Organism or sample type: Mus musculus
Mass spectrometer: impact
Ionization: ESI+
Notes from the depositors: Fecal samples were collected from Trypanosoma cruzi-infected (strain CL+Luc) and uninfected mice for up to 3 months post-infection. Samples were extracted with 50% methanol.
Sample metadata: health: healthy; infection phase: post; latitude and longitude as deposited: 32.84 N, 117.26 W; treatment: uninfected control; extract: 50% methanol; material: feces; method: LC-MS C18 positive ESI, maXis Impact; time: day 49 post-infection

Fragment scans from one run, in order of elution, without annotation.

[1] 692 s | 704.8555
351.227,43
380.247,62
389.253,63
409.269,71
438.291,82
438.794,47
447.296,70
467.311,64
496.336,68
496.837,39
505.337,51
525.354,75
554.375,46
563.380,44
621.421,70
679.459,70
702.976,58
703.229,100

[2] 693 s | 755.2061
115.079,21
117.095,34
395.254,28
467.306,21
482.312,29
505.340,20
540.355,18
706.153,69
706.487,100
706.823,70
707.158,58
711.222,18
735.515,22
735.840,51
736.512,20
738.522,20
740.008,21
751.527,19

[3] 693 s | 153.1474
110.092,100
124.091,83
125.115,99
137.105,81
151.126,77

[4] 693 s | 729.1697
706.154,94
706.486,100
706.823,71
707.158,28
707.488,13
707.822,4
708.152,2
710.976,4
711.230,4
711.469,2
711.730,2
725.499,6
725.742,2
725.829,4
726.164,4
726.493,3

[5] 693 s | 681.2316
438.295,7
496.332,6
554.375,5
583.896,5
663.686,6
663.960,8
664.203,4
677.467,6
677.718,11
677.784,4
677.960,55
678.106,4
678.207,100
678.458,53
678.706,37
678.961,27
679.203,6
679.454,22

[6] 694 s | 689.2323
108.091,7
137.111,7
166.133,11
175.139,6
519.833,8
554.376,6
606.399,8
670.209,7
685.713,19
685.960,15
686.129,8
686.452,10
686.735,13
686.804,97
687.139,100
687.473,71

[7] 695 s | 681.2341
380.245,3
467.309,3
621.423,3
663.445,4
663.947,3
677.468,4
677.722,8
677.866,3
677.957,48
678.206,100
678.295,3
678.459,55
678.706,31
678.895,4
678.957,18
679.207,9
679.376,3
679.463,13

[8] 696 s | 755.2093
366.234,24
395.252,25
419.260,24
424.278,31
447.302,26
453.302,32
467.312,37
511.339,24
511.853,24
540.352,20
679.460,35
706.157,97
706.487,100
706.821,71
707.481,21
738.509,25
751.513,24
753.521,36

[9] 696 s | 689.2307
99.086,11
108.091,14
117.096,13
157.124,11
175.137,9
447.286,11
496.845,15
670.215,12
670.951,10
674.952,10
685.709,23
686.209,10
686.465,11
686.757,10
686.807,76
687.139,100
687.469,45
687.583,9

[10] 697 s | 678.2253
226.960,46
233.176,57
377.247,40
380.252,40
504.335,38
518.846,42
674.699,100
674.948,76
675.193,57
675.470,77
676.477,54

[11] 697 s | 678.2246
176.073,39
337.221,43
367.222,39
409.272,48
431.772,39
438.289,71
439.784,41
473.983,39
533.356,60
613.407,55
620.907,44
641.404,48
641.936,53
674.435,54
674.693,72
674.951,57
675.206,100
675.451,79

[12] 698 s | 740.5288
118.091,32
132.108,27
175.136,31
496.329,29
518.340,34
547.375,29
621.425,27
679.459,27
699.971,38
720.834,78
721.160,100
721.484,60
721.982,29
725.739,27
736.993,68
737.242,48
737.490,51
738.501,27

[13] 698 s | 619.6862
226.956,24
540.010,53
617.424,100
617.935,36

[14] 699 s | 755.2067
366.236,38
409.271,39
424.279,65
447.294,54
453.294,59
467.308,58
482.320,44
511.338,88
554.867,37
598.397,40
706.154,79
706.488,100
706.813,63
707.494,46
736.497,40
737.511,40
739.756,41
753.514,54

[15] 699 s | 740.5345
132.107,27
216.925,23
389.256,26
409.275,24
438.295,56
447.294,30
460.301,43
460.808,27
467.315,23
554.890,25
621.426,28
720.829,77
721.166,51
721.494,27
736.723,27
736.995,100
737.232,82
737.493,95

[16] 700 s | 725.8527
117.096,6
438.291,6
505.336,5
688.955,7
706.153,88
706.487,100
706.821,51
707.161,26
707.492,7
707.811,4
711.223,4
711.484,5
722.233,8
722.491,9
722.732,9
724.019,5
724.152,4
724.255,10

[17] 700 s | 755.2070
81.036,58
115.082,63
157.112,57
157.126,70
366.230,63
409.272,65
447.302,59
453.303,61
467.311,52
482.315,53
511.328,52
511.835,51
540.353,84
598.404,62
706.168,84
706.491,87
706.822,100
737.254,52

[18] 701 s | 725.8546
409.274,12
438.288,6
467.311,6
563.377,6
621.419,7
706.153,88
706.489,100
706.822,57
707.155,29
707.488,13
711.224,7
711.733,7
722.172,7
722.238,8
722.474,9
723.481,8
723.997,8
724.246,11

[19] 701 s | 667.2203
133.092,30
158.968,34
176.070,29
226.955,100
388.255,37
395.257,32
438.286,31
503.331,30
504.325,34
533.349,31
562.878,34
569.379,31
663.439,72
663.693,32
663.952,33
664.206,38
664.437,89
665.433,47

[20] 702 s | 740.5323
117.097,33
175.138,26
380.252,29
402.263,25
431.795,26
467.305,27
489.324,38
489.833,23
525.359,27
679.457,29
721.505,25
723.490,23
725.495,31
736.735,60
736.997,73
737.245,100
737.501,86
738.510,29

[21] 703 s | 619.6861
176.070,43
496.334,39
540.017,38
617.387,66
617.425,100
617.478,44

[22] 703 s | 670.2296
158.969,3
226.956,2
655.933,3
656.188,3
656.442,3
666.714,10
666.951,49
667.103,4
667.199,100
667.315,2
667.377,4
667.450,80
667.700,43
667.802,2
667.955,26
668.130,3
668.199,6
668.448,5

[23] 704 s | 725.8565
175.138,23
409.269,41
438.291,40
438.792,21
447.297,17
467.311,44
467.815,23
496.333,37
496.830,21
505.338,28
525.356,38
554.376,20
563.379,19
621.420,23
679.462,22
706.158,66
706.487,100
706.825,46

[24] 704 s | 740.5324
186.128,37
402.266,31
409.275,37
431.281,36
438.293,46
447.300,36
460.301,41
467.312,38
489.325,46
496.335,30
518.348,36
518.851,33
583.396,33
725.499,36
736.740,63
736.998,100
737.249,48
737.501,82

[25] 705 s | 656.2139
569.401,38
627.423,41
652.694,100
652.942,76
653.974,43

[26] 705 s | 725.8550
157.108,42
380.251,66
389.251,61
409.270,53
438.285,80
447.298,59
467.313,100
467.815,54
496.332,69
496.831,55
505.339,64
525.353,52
563.381,58
621.420,66
679.462,54
706.158,73
706.481,83
706.824,44

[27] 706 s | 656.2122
117.095,48
226.960,57
652.684,100
653.168,63
654.460,61

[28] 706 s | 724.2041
380.251,74
389.252,56
409.268,100
438.295,76
438.798,59
467.311,60
467.814,53
496.332,76
505.331,48
525.351,52
621.419,62
679.465,65
706.486,57
720.838,81
721.166,75
721.491,87
721.992,44
722.486,50

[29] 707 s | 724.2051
117.094,56
313.200,43
380.250,67
389.251,55
409.270,64
429.281,44
438.289,100
447.297,83
467.315,68
496.333,57
496.832,64
505.340,59
525.357,60
554.378,62
563.374,48
679.464,78
721.159,48
721.496,85

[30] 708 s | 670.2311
226.954,2
655.936,3
656.189,8
656.444,4
666.211,3
666.466,3
666.706,8
666.949,46
667.198,100
667.449,75
667.698,41
667.951,21
668.202,8
668.450,3

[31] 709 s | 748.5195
706.481,3
715.243,2
725.497,85
725.639,2
725.832,100
726.168,72
726.500,29
726.837,14
727.176,6
728.745,4
744.837,4
745.177,2
746.505,2
746.768,2

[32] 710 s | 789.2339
117.094,34
226.950,31
380.254,32
467.318,40
562.382,28
725.494,66
725.836,100
726.172,65
740.185,43
740.489,53
740.840,41
787.273,36
787.524,33

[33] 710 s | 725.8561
117.095,57
371.241,41
380.247,60
389.253,63
409.264,84
438.289,95
438.792,48
447.293,70
467.309,85
467.811,58
496.329,100
496.834,43
505.337,64
525.349,86
554.372,46
563.377,59
621.419,74
679.462,56

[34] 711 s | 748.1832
226.955,2
725.404,2
725.499,95
725.833,100
726.166,73
726.504,45
726.666,3
726.835,16
727.176,5
728.489,2
728.743,3
744.510,4
744.837,4
745.173,3
745.518,3
745.834,2
746.164,2
746.524,2

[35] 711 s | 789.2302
226.955,19
431.800,27
525.857,29
725.492,47
725.830,100
726.169,38
726.490,24
740.509,34
740.832,24
741.170,19
753.493,23
787.022,22

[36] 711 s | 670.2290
525.350,2
655.937,4
656.188,9
656.441,2
656.693,3
666.457,5
666.706,12
666.883,4
666.946,55
667.065,3
667.195,100
667.448,55
667.697,44
667.830,2
667.951,27
668.130,5
668.196,7

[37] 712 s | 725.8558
117.096,34
351.229,41
380.249,53
389.252,46
409.273,80
409.772,36
438.292,100
438.793,36
447.293,62
467.309,85
496.333,63
505.337,39
525.350,55
525.852,42
554.375,40
563.373,35
621.413,46
679.454,53

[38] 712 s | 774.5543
158.970,14
467.320,10
725.503,72
725.833,100
726.166,50
726.497,18
726.846,21
754.853,10
772.282,20
772.507,17
772.778,22
773.047,10

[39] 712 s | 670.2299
158.967,5
226.954,4
655.939,4
656.204,6
656.437,11
656.696,4
656.932,3
666.075,3
666.451,3
666.709,23
666.947,55
667.099,3
667.198,100
667.449,78
667.698,34
667.947,22
668.158,3
668.202,6

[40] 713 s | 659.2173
644.933,4
645.176,2
645.691,2
655.838,2
655.944,57
656.190,100
656.352,3
656.441,79
656.694,32
656.798,2
656.945,21
657.195,8

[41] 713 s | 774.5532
99.083,16
186.125,17
328.213,15
380.246,21
424.272,22
467.311,21
496.334,16
540.354,20
725.501,100
725.773,17
725.840,92
726.169,81
726.511,48
726.847,19
772.266,25
772.529,17
772.796,22
773.028,25

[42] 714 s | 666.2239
158.968,34
170.035,33
226.955,76
409.275,25
583.386,27
583.901,27
603.440,25
662.973,23
663.434,100
664.423,41

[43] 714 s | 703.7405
226.955,74
667.447,44
700.213,100
700.477,97
701.484,56

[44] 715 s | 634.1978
158.970,49
226.957,100
631.478,45
632.460,45

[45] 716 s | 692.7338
656.945,39
689.228,66
689.474,100
689.719,55

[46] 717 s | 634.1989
90.981,47
158.969,86
226.956,100
630.646,43
631.444,61
632.444,64

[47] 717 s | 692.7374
226.956,100
435.273,67
591.401,68
656.198,73
688.974,76
689.209,69
689.458,97
689.967,77

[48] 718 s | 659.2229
163.001,2
216.929,3
226.956,3
351.234,2
644.931,3
645.191,5
645.444,6
655.459,2
655.943,44
656.192,100
656.375,3
656.446,65
656.546,4
656.698,46
656.942,21
657.192,8
657.455,6

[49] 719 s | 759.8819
99.085,37
117.096,37
226.956,73
351.232,37
375.234,43
380.246,38
389.257,43
438.296,47
438.792,38
447.300,37
467.309,49
679.446,39
714.998,57
737.498,37
740.189,100
740.510,47
740.839,62
741.195,40

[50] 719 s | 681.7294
175.041,27
216.926,51
665.966,38
666.959,52
667.195,39
667.448,29
678.214,88
678.452,100
678.721,62
679.457,99

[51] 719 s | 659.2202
186.130,2
645.186,8
645.440,5
645.689,2
655.441,3
655.699,2
655.944,44
656.193,100
656.446,75
656.693,37
656.948,18
657.200,8
657.294,2
657.442,6

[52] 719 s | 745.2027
389.255,4
467.307,4
725.503,91
725.655,5
725.840,100
725.998,4
726.171,58
726.294,4
726.509,32
726.841,15
728.749,5
729.005,4
741.521,9
742.484,4
742.764,6
743.009,10
743.259,9
743.507,9

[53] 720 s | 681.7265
115.078,21
158.970,20
216.932,21
226.957,30
417.266,24
645.427,20
666.974,35
667.211,26
678.213,38
678.464,62
678.709,38
678.968,27
679.393,21
679.458,100

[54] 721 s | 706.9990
170.033,5
226.956,4
554.871,4
670.452,5
692.465,12
692.713,18
692.968,22
693.215,15
693.467,6
703.472,57
703.652,6
703.724,88
703.974,100
704.054,4
704.222,50
704.478,28
704.737,6
705.486,4

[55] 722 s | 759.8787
99.084,54
226.955,92
409.261,52
431.273,49
433.277,49
447.295,67
467.310,100
467.809,68
489.325,64
496.820,49
518.347,82
680.444,46
717.712,41
737.502,41
739.999,48
740.243,70
740.515,63
744.845,55

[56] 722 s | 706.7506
525.364,4
670.720,3
679.453,3
692.465,15
692.719,26
692.962,19
693.060,3
693.219,6
693.477,4
702.980,10
703.237,9
703.312,3
703.469,44
703.719,100
703.970,84
704.219,47
704.471,24
704.725,14

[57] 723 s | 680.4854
226.956,15
373.239,18
446.284,19
660.209,13
666.199,15
676.967,34
677.215,66
677.466,100
677.718,41
677.966,71
678.205,43
678.455,33
678.705,25

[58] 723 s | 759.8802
216.926,69
226.954,93
380.251,78
409.269,51
431.283,100
433.268,50
438.795,50
447.295,61
460.301,88
467.314,64
467.812,56
489.333,58
489.819,54
547.866,75
563.373,49
740.246,67
740.496,76
745.193,51

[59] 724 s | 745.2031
99.086,15
380.255,19
409.271,16
438.299,25
447.300,19
467.309,41
505.339,23
554.379,18
725.495,95
725.835,100
726.161,80
726.502,41
728.999,17
729.239,24
742.760,16
743.010,43
743.254,34
743.511,36

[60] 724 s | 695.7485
158.970,2
226.951,3
583.389,2
681.460,12
681.708,17
681.959,13
682.206,6
682.457,4
692.464,56
692.715,100
692.794,3
692.840,3
692.965,80
693.090,3
693.215,49
693.465,26
693.720,8
693.968,4

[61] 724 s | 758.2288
216.925,100
226.955,94
409.263,68
438.296,55
460.298,81
489.831,60
605.410,57
723.485,55
737.499,59
739.994,55
740.254,79
740.750,73
741.011,93
743.502,58
754.508,91
754.756,96
755.001,73
755.191,95

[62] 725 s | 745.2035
117.094,30
409.270,24
438.287,49
496.329,31
525.348,29
525.857,23
554.372,23
563.376,25
583.406,25
621.422,23
725.497,100
725.830,78
726.169,55
726.499,21
729.239,27
743.006,44
743.257,41
743.508,66

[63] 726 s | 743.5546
409.267,16
438.291,18
467.313,14
496.336,12
679.462,15
725.495,23
725.834,25
726.169,12
739.996,46
740.146,12
740.245,61
740.496,100
740.750,41
740.837,18
741.005,15
741.172,18
741.246,15
741.499,15

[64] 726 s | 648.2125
107.970,5
158.963,4
170.031,4
216.921,6
226.952,4
633.916,4
634.171,5
634.424,5
644.936,61
645.091,4
645.184,100
645.435,73
645.687,36
645.749,5
645.940,17
646.188,7
646.368,5
646.444,4

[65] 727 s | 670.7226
216.924,34
226.954,39
389.248,33
438.288,32
449.277,28
540.368,36
584.384,27
656.194,28
667.206,100
667.448,58
667.699,48

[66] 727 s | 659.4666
90.982,19
158.970,16
175.134,13
216.928,24
226.954,35
380.248,13
438.289,19
467.301,16
644.941,15
645.183,20
655.549,16
655.944,61
656.193,69
656.445,100
656.693,25
656.935,33

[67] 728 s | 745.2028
351.227,33
380.249,34
389.252,36
409.271,46
438.288,49
467.313,67
496.333,52
525.351,33
525.856,35
563.380,33
725.490,34
725.832,67
729.242,65
729.489,40
737.510,39
743.002,63
743.252,100
743.511,59

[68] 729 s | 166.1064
83.065,17
106.071,4
109.083,4
123.094,16
124.091,100
125.088,6
125.112,4
148.093,7
164.123,11

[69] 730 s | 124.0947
62.935,9
64.933,5
77.044,7
79.059,11
80.057,4
83.066,46
84.065,7
105.049,13
106.070,17
107.076,26
120.086,6
121.092,32
122.100,100

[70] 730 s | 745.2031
117.096,52
226.956,50
380.247,58
389.252,46
409.270,56
438.294,70
496.331,64
496.834,46
525.356,49
621.417,44
725.498,72
725.833,62
729.238,100
729.491,60
737.503,50
743.008,81
743.261,99
743.513,88

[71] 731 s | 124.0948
62.935,3
64.933,3
77.045,3
79.058,4
81.075,3
83.066,28
84.069,3
84.085,2
95.057,2
105.049,7
106.069,14
107.077,15
120.084,3
121.093,16
122.100,54
124.091,100

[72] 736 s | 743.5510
380.243,83
409.272,78
409.773,89
467.312,82
525.356,100
679.458,78
740.272,75
